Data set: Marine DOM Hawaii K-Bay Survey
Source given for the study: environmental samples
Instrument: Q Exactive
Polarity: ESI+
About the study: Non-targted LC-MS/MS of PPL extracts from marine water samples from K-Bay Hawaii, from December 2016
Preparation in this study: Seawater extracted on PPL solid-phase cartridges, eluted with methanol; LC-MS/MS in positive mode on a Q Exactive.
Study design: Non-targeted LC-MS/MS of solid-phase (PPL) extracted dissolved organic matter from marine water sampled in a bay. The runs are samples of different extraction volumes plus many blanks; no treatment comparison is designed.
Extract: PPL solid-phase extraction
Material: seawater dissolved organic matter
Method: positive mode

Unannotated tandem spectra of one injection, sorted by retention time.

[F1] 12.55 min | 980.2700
90.9767 30
91.0574 594
149.0452 177
158.9649 24
167.0555 463
168.0559 30
221.0844 126
225.0431 403
226.0436 58
226.9512 74
227.0217 81
239.0948 587
240.0960 87
281.0486 104
283.0309 25
285.0090 242
286.0096 57
295.1041 31
299.0611 999
300.0609 212
303.0203 56
342.9973 35
344.9762 152
355.0699 408
356.0706 82
359.0289 573
360.0269 115
373.0814 57
415.0356 137
418.9965 32
429.0886 264
430.0919 32
447.3464 57
448.3522 22
503.1072 72
504.1042 26

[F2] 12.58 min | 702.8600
87.0441 37
90.9766 412
158.9641 516
226.9516 999
227.9547 49
294.9375 59
362.9262 205
430.9133 50

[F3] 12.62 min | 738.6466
87.0442 58
90.9766 16
91.9267 25
94.0937 13
119.8814 14
150.0159 13
158.9639 13
162.9983 26
226.9515 22
263.9599 17
439.3881 15
457.3768 479
458.3821 132
525.0931 14
738.6484 999

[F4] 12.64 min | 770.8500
90.9767 345
158.9641 495
226.9516 999
227.9551 40
294.9380 42
362.9265 234
430.9136 117

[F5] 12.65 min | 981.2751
90.9769 37
91.0574 844
114.0734 35
149.0445 167
158.9642 84
167.0555 642
168.0557 107
221.0854 137
222.0849 41
225.0432 491
226.0423 145
226.9521 138
227.0215 71
239.0951 683
240.0947 200
281.0506 122
285.0090 214
286.0090 88
299.0610 999
300.0617 453
301.0581 173
303.0189 35
344.9744 180
355.0706 400
356.0695 180
359.0286 588
360.0298 317
361.0267 102
415.0362 133
416.0387 69
418.9947 71
429.0904 225
430.0893 156
431.0856 46
447.3497 64
504.1075 35

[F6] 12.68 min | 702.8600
87.0442 43
90.9767 371
158.9642 472
226.9517 999
227.9547 40
294.9382 45
362.9265 187
430.9133 48

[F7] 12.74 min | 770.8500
90.9766 340
109.0762 26
158.9641 449
226.9515 999
227.9555 42
294.9386 51
362.9264 257
430.9141 106

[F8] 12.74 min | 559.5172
90.9770 15
91.9247 13
135.0028 12
226.9520 15
357.1479 10
519.2608 461
559.5176 999

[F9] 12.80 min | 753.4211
87.0441 167
90.9767 33
685.4356 999
686.4389 649

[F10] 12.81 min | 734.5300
90.9767 435
91.9274 26
158.9640 567
226.9516 999
294.9395 26
362.9232 117
531.2603 22

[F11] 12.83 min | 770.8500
90.9767 371
109.0760 27
158.9641 480
226.9516 999
227.9547 44
294.9383 40
362.9264 222
430.9129 98

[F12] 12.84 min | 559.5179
90.9768 31
91.9287 9
135.0030 12
208.2330 9
226.9515 17
270.9789 10
316.0893 8
357.1469 10
519.2610 225
528.5793 8
559.5175 999

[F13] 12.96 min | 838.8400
87.0442 26
90.9767 285
158.9642 420
226.9517 999
227.9546 31
294.9387 48
362.9265 281
363.9288 21
430.9141 220
498.9016 23

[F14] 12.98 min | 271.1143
124.0869 79
135.0028 531
136.0062 17
148.0873 42
149.0705 21
162.9978 168
172.1301 23
176.8249 17
184.8884 25
213.1136 27
225.1098 26
230.1400 431
231.1244 188
254.2251 19
254.2484 106
271.1146 999

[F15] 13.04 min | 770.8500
90.9767 338
158.9642 480
226.9517 999
227.9552 36
294.9379 53
362.9265 242
430.9130 114

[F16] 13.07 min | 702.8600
90.9766 393
158.9641 503
226.9515 999
227.9548 42
294.9380 52
362.9262 191
430.9135 54

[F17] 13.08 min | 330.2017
83.0605 97
90.9766 129
107.0603 26
124.0869 781
125.0709 51
125.0906 55
148.0868 156
165.1135 704
166.0975 218
166.1166 79
167.1011 25
189.1134 28
207.1240 999
208.1272 148
220.9346 70
230.1400 62
231.1238 29
244.8886 24
266.8727 37
284.8834 25

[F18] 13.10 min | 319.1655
80.9479 34
84.9598 89
90.9766 13
180.8933 12
198.8541 25
198.9038 37
198.9317 10
210.8977 60
213.1136 14
216.9147 36
226.9277 99
227.8794 13
228.9091 79
237.1133 9
237.9073 49
244.8593 81
244.9370 14
245.8611 10
246.9260 10
254.8445 96
254.8943 56
254.9219 152
255.8456 32
255.8746 55
255.8957 36
255.9200 12
272.8549 189
272.9041 95
272.9319 16
273.8576 67
274.8537 33
277.9393 12
278.1409 21
295.8742 11
298.8954 12
319.1662 999

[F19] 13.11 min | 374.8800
80.9480 140
84.9598 310
90.9766 365
91.8763 49
162.0751 55
178.8262 59
186.9220 57
206.9285 94
214.9164 98
220.9054 68
222.9013 71
232.9280 999
234.9610 95
238.9447 53
240.9106 118
250.9379 483
255.9464 60
256.2373 64
272.8946 272
296.8564 99
296.9256 88
300.8905 382
308.8549 72
310.8742 301
310.9126 72
314.8675 129
314.9398 255
328.8859 497
329.8727 56
334.9087 290
352.8531 369
352.9196 236
370.8665 63

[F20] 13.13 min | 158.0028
78.9972 108
97.0076 412
106.9919 465
117.9595 22
125.0025 999
128.9506 66
130.0078 24
135.9453 37
146.9612 46
148.0184 40
153.9559 25

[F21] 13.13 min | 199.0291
78.9972 51
88.9685 55
97.0076 172
106.9919 504
107.9504 32
114.9715 27
125.0025 999
125.9609 34
128.9506 301
130.0078 26
135.9453 107
146.9613 199
148.0184 39
153.9559 73
158.0029 480
158.9613 103
159.0064 30
176.0134 279
176.9709 36

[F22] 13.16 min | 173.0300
97.0076 24
99.0033 115
104.0085 23
122.0192 651
132.0035 227
149.9404 22
150.0142 999
151.0180 41
173.0301 38

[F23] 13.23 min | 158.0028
78.9972 108
88.9684 31
90.9476 37
97.0076 409
106.9919 461
107.9503 29
125.0024 999
125.9608 39
128.9506 174
130.0078 21
135.9452 88
146.9612 120
148.0183 31
153.9558 66

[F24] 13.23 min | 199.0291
78.9971 50
88.9684 129
90.9476 42
97.0076 164
106.9919 514
107.9504 68
114.9714 69
125.0024 999
125.9609 87
128.9506 730
135.9452 261
146.9612 497
148.0184 30
153.9558 164
158.0029 507
158.9613 258
159.0063 27
169.9772 28
176.0133 294
176.9706 100

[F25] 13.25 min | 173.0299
97.0076 24
99.0033 114
104.0085 21
122.0192 638
130.9665 22
132.0036 221
148.9771 40
149.9790 21
150.0142 999
151.0180 44
173.0302 29

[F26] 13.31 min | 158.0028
78.9972 105
88.9684 45
90.9476 51
97.0075 407
106.9919 470
107.9503 43
114.9714 23
125.0024 999
125.9608 58
128.9505 252
135.9452 128
146.9612 163
148.0183 27
153.9558 88

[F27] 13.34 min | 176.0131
78.9972 59
88.9685 69
90.9477 34
97.0076 236
106.9919 442
107.9504 47
114.9715 33
125.0025 999
125.9609 65
128.9507 387
130.0080 27
135.9453 171
146.9613 279
148.0184 61
149.0233 96
153.9559 131
158.0029 243
158.9613 48
166.0290 40
176.0134 153

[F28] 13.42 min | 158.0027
78.9972 114
88.9685 60
90.9477 76
97.0076 410
106.9919 466
107.9503 57
114.9714 28
125.0024 999
125.9609 79
128.9506 334
135.9452 171
146.9612 229
148.0184 26
153.9558 130

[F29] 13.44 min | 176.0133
78.9972 57
88.9685 85
90.9477 45
97.0076 234
106.9920 426
107.9504 54
114.9715 38
125.0025 999
125.9610 89
128.9507 480
130.0078 26
135.9453 204
146.9613 338
148.0185 49
149.0233 97
153.9559 159
158.0029 240
158.9613 61
166.0292 23
176.0135 147

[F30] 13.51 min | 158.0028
78.9972 104
88.9685 63
90.9477 74
97.0076 398
106.9919 457
107.9504 59
114.9715 29
125.0025 999
125.9609 80
128.9507 348
135.9453 170
146.9613 230
148.0184 22
153.9559 123

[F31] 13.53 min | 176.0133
78.9972 53
88.9685 90
90.9477 44
97.0076 238
106.9919 441
107.9504 53
114.9715 40
125.0025 999
125.9609 89
128.9507 497
130.0078 23
135.9453 207
146.9613 345
148.0184 44
149.0233 90
153.9559 153
158.0029 239
158.9613 62
176.0134 142

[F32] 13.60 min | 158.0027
78.9972 114
88.9684 59
90.9476 68
97.0076 426
106.9919 474
107.9503 56
114.9714 30
125.0024 999
125.9608 74
128.9506 319
135.9452 161
146.9612 214
148.0184 24
153.9558 122

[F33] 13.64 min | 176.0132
78.9972 54
88.9685 86
90.9477 38
97.0076 244
106.9919 450
107.9504 53
114.9714 43
125.0025 999
125.9609 82
128.9507 440
130.0079 23
135.9453 197
146.9612 314
148.0185 42
149.0233 93
153.9558 146
158.0029 254
158.9613 66
176.0132 154

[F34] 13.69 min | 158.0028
78.9972 103
88.9684 55
90.9477 64
97.0076 403
106.9919 461
107.9504 49
114.9714 24
125.0024 999
125.9609 70
128.9506 290
135.9452 144
146.9612 201
148.0184 21
153.9558 104

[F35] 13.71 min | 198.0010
78.9972 40
97.0076 131
100.0759 25
106.9920 467
125.0025 950
126.9554 44
144.9660 33
148.0186 21
156.9752 69
158.0029 509
174.9850 999
175.9842 64
176.0132 290
179.9901 38
198.0008 348

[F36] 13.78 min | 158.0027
78.9972 100
88.9684 52
90.9477 65
97.0076 414
106.9919 462
107.9503 50
114.9714 26
125.0024 999
125.9608 70
128.9506 293
135.9452 146
146.9612 195
153.9558 109

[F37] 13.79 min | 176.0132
78.9972 53
88.9685 78
90.9477 36
97.0076 242
106.9919 453
107.9504 53
114.9714 41
125.0025 999
125.9609 83
128.9507 449
130.0078 22
135.9453 189
146.9613 321
148.0186 39
149.0234 82
153.9559 138
158.0029 247
158.9614 62
159.0063 21
176.0133 146

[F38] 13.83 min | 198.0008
78.9971 26
97.0076 98
106.9919 343
125.0025 718
126.9554 42
144.9657 26
156.9752 65
158.0029 419
174.9849 999
175.9841 61
176.0132 238
179.9902 41
198.0008 339

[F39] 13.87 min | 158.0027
78.9972 104
88.9685 51
90.9477 60
97.0076 406
106.9919 463
107.9503 49
114.9714 26
125.0025 999
125.9609 67
128.9506 300
135.9453 145
146.9613 201
153.9559 101

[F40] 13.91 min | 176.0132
78.9972 49
88.9685 86
90.9477 36
97.0076 224
106.9919 438
107.9504 52
114.9715 39
125.0025 999
125.9609 78
128.9507 462
135.9453 216
146.9613 322
148.0186 35
149.0234 77
153.9559 150
158.0030 258
158.9614 67
176.0133 144
